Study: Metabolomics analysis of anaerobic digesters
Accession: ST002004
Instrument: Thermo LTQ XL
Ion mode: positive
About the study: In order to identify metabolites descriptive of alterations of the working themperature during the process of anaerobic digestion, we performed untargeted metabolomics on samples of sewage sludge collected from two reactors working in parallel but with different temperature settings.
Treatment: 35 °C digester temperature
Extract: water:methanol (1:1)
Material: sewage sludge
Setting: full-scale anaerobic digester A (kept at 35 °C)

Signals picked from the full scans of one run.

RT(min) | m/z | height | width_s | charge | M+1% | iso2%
23.16 | 95.060 | 9.8e3 | 56 | - | - | -
23.16 | 330.336 | 8.1e3 | 14 | - | - | -
23.19 | 165.109 | 2.9e5 | 33 | - | - | -
23.19 | 118.086 | 1.0e5 | 8 | - | - | -
23.21 | 286.106 | 1.3e4 | 34 | - | - | -
23.24 | 274.274 | 9.0e3 | 5 | - | - | -
23.24 | 167.110 | 8.4e3 | 8 | - | - | -
23.25 | 123.091 | 3.3e5 | 8 | - | - | -
23.27 | 263.178 | 8.9e3 | 43 | - | - | -
23.27 | 297.990 | 8.7e3 | 18 | - | - | -
23.30 | 287.116 | 1.1e5 | 16 | 1 | 8 | -
23.30 | 164.103 | 3.5e4 | 9 | - | - | -
23.30 | 96.921 | 1.3e4 | 14 | - | - | -
23.30 | 146.095 | 1.1e4 | 9 | - | - | -
23.30 | 195.122 | 9.7e3 | 5 | - | - | -
23.30 | 201.026 | 8.8e3 | 18 | - | - | -
23.32 | 325.073 | 1.8e4 | 25 | - | - | -
23.32 | 124.095 | 8.1e3 | 11 | - | - | -
23.33 | 60.044 | 3.6e5 | 5 | - | - | -
23.33 | 114.091 | 1.4e4 | 17 | - | - | -
23.33 | 399.999 | 9.5e3 | 17 | - | - | -
23.33 | 56.049 | 8.4e3 | 18 | - | - | -
23.35 | 64.015 | 2.2e5 | 9 | - | - | -
23.35 | 59.062 | 1.2e4 | 14 | - | - | -
23.35 | 288.117 | 1.1e4 | 35 | - | - | -
23.35 | 146.980 | 1.0e4 | 8 | - | - | -
23.35 | 180.978 | 8.6e3 | 16 | - | - | -
23.36 | 326.067 | 1.2e4 | 36 | - | - | -
23.36 | 224.128 | 8.8e3 | 33 | - | - | -
23.38 | 123.091 | 2.8e5 | 4 | - | - | -
23.38 | 164.123 | 1.0e4 | 25 | - | - | -
23.39 | 192.141 | 3.5e4 | 39 | - | - | -
23.39 | 325.072 | 1.4e4 | 5 | - | - | -
23.41 | 286.108 | 1.1e4 | 20 | - | - | -
23.42 | 164.127 | 8.0e3 | 8 | - | - | -
23.47 | 287.116 | 8.9e4 | 13 | - | - | -
23.47 | 146.093 | 2.3e4 | 11 | - | - | -
23.48 | 112.896 | 1.9e4 | 14 | - | - | -
23.48 | 325.072 | 1.3e4 | 9 | - | - | -
23.50 | 123.091 | 3.0e5 | 9 | - | - | -
23.50 | 104.107 | 9.3e3 | 63 | - | - | -
23.51 | 164.117 | 1.7e4 | 8 | - | - | -
23.53 | 118.086 | 1.1e5 | 30 | - | - | -
23.53 | 164.106 | 6.3e4 | 15 | - | - | -
23.53 | 81.044 | 1.1e4 | 21 | - | - | -
23.53 | 95.023 | 8.7e3 | 13 | - | - | -
23.53 | 274.237 | 8.4e3 | 4 | - | - | -
23.57 | 330.336 | 1.0e4 | 21 | - | - | -
23.59 | 164.107 | 5.3e4 | 13 | - | - | -
23.59 | 212.086 | 1.3e4 | 24 | - | - | -
23.60 | 60.044 | 3.6e5 | 14 | - | - | -
23.60 | 120.966 | 1.5e4 | 15 | - | - | -
23.60 | 164.121 | 1.5e4 | 16 | - | - | -
23.60 | 201.026 | 8.2e3 | 13 | - | - | -
23.62 | 114.091 | 1.6e4 | 45 | - | - | -
23.63 | 287.116 | 7.9e4 | 7 | - | - | -
23.65 | 242.087 | 9.5e3 | 27 | - | - | -
23.65 | 482.404 | 8.4e3 | 54 | - | - | -
23.65 | 609.175 | 8.1e3 | 44 | - | - | -
23.68 | 64.015 | 2.1e5 | 9 | - | - | -
23.68 | 117.113 | 8.4e4 | 55 | - | - | -
23.68 | 81.987 | 1.6e4 | 32 | - | - | -
23.68 | 164.079 | 1.5e4 | 37 | - | - | -
23.68 | 326.068 | 1.2e4 | 18 | - | - | -
23.69 | 325.072 | 1.1e4 | 12 | - | - | -
23.71 | 114.091 | 1.1e4 | 12 | - | - | -
23.72 | 112.896 | 2.1e4 | 10 | - | - | -
23.74 | 164.106 | 5.6e4 | 4 | - | - | -
23.74 | 59.059 | 2.0e4 | 4 | - | - | -
23.74 | 164.140 | 1.4e4 | 25 | - | - | -
23.74 | 449.216 | 1.1e4 | 78 | - | - | -
23.74 | 328.321 | 8.2e3 | 9 | - | - | -
23.75 | 123.091 | 2.7e5 | 18 | - | - | -
23.75 | 165.109 | 2.1e5 | 11 | - | - | -
23.75 | 286.122 | 9.5e3 | 11 | - | - | -
23.78 | 60.044 | 3.4e5 | 6 | - | - | -
23.78 | 287.116 | 8.3e4 | 5 | - | - | -
23.80 | 64.015 | 2.2e5 | 7 | - | - | -
23.81 | 60.044 | 3.3e5 | 5 | - | - | -
23.81 | 88.075 | 7.6e4 | 185 | - | - | -
23.83 | 79.029 | 8.2e3 | 15 | - | - | -
23.84 | 120.966 | 1.5e4 | 32 | - | - | -
23.88 | 60.044 | 3.5e5 | 5 | - | - | -
23.88 | 358.367 | 1.1e4 | 66 | - | - | -
23.91 | 123.091 | 2.3e5 | 29 | - | - | -
23.92 | 325.072 | 1.3e4 | 15 | - | - | -
23.94 | 114.892 | 1.1e4 | 15 | - | - | -
23.94 | 204.141 | 8.3e3 | 30 | - | - | -
23.95 | 286.107 | 1.2e4 | 13 | - | - | -
23.95 | 104.992 | 1.0e4 | 9 | - | - | -
23.97 | 287.116 | 8.2e4 | 21 | - | - | -
23.97 | 268.098 | 1.7e4 | 8 | - | - | -
23.97 | 263.178 | 9.0e3 | 14 | - | - | -
23.97 | 60.057 | 8.8e3 | 13 | - | - | -
23.98 | 181.028 | 6.4e4 | 32 | - | - | -
23.98 | 105.042 | 1.1e4 | 9 | - | - | -
23.98 | 372.347 | 9.1e3 | 49 | - | - | -
24.00 | 124.087 | 8.3e3 | 11 | - | - | -
24.04 | 74.096 | 8.2e4 | 27 | - | - | -
24.09 | 81.987 | 2.0e4 | 31 | - | - | -
24.13 | 164.106 | 4.9e4 | 10 | - | - | -
24.18 | 222.163 | 1.2e4 | 6 | - | - | -
24.18 | 104.992 | 9.3e3 | 9 | - | - | -
24.19 | 79.989 | 3.5e5 | 5 | 1 | 3 | -
24.19 | 287.116 | 7.4e4 | 25 | - | - | -
24.21 | 140.001 | 3.2e4 | 30 | - | - | -
24.23 | 192.141 | 2.1e4 | 29 | - | - | -
24.23 | 286.108 | 1.1e4 | 7 | - | - | -
24.23 | 391.224 | 8.0e3 | 27 | - | - | -
24.27 | 79.989 | 3.7e5 | 3 | - | - | -
24.27 | 120.966 | 8.8e3 | 8 | - | - | -
24.30 | 79.989 | 3.7e5 | 7 | - | - | -
24.30 | 96.921 | 9.4e3 | 29 | - | - | -
24.32 | 60.044 | 3.4e5 | 9 | - | - | -
24.32 | 164.107 | 4.6e4 | 12 | - | - | -
24.32 | 286.120 | 1.4e4 | 29 | - | - | -
24.33 | 114.091 | 1.7e4 | 38 | - | - | -
24.33 | 96.921 | 1.2e4 | 26 | - | - | -
24.33 | 95.023 | 8.6e3 | 6 | - | - | -
24.38 | 60.044 | 3.0e5 | 7 | - | - | -
24.38 | 123.091 | 1.6e5 | 8 | - | - | -
24.38 | 153.090 | 4.1e4 | 62 | - | - | -
24.39 | 64.015 | 2.1e5 | 4 | - | - | -
24.39 | 118.086 | 1.1e5 | 58 | - | - | -
24.39 | 81.987 | 1.8e4 | 15 | - | - | -
24.39 | 146.093 | 1.5e4 | 6 | - | - | -
24.42 | 79.989 | 3.7e5 | 6 | - | - | -
24.45 | 64.015 | 2.2e5 | 9 | 1 | 2 | -
24.47 | 146.093 | 1.2e4 | 13 | - | - | -
24.47 | 286.108 | 1.0e4 | 12 | - | - | -
24.47 | 286.121 | 9.5e3 | 14 | - | - | -
24.49 | 120.966 | 1.3e4 | 44 | - | - | -
24.49 | 166.113 | 8.2e3 | 17 | - | - | -
24.55 | 105.042 | 9.4e3 | 18 | - | - | -
24.56 | 81.044 | 8.0e3 | 19 | - | - | -
24.58 | 95.024 | 7.9e3 | 12 | - | - | -
24.59 | 96.921 | 1.2e4 | 6 | - | - | -
24.61 | 287.116 | 6.4e4 | 7 | - | - | -
24.70 | 60.044 | 3.5e5 | 13 | - | - | -
24.70 | 178.125 | 9.2e3 | 23 | - | - | -
24.70 | 79.029 | 8.0e3 | 14 | - | - | -
24.79 | 79.989 | 3.3e5 | 10 | 1 | 2 | -
24.79 | 287.116 | 6.3e4 | 9 | - | - | -
24.82 | 60.044 | 3.3e5 | 3 | - | - | -
24.82 | 590.425 | 8.1e3 | 7 | - | - | -
24.84 | 146.094 | 8.1e3 | 21 | - | - | -
24.88 | 64.015 | 2.2e5 | 26 | - | - | -
24.88 | 164.118 | 8.0e3 | 13 | - | - | -
24.94 | 81.044 | 1.4e4 | 6 | - | - | -
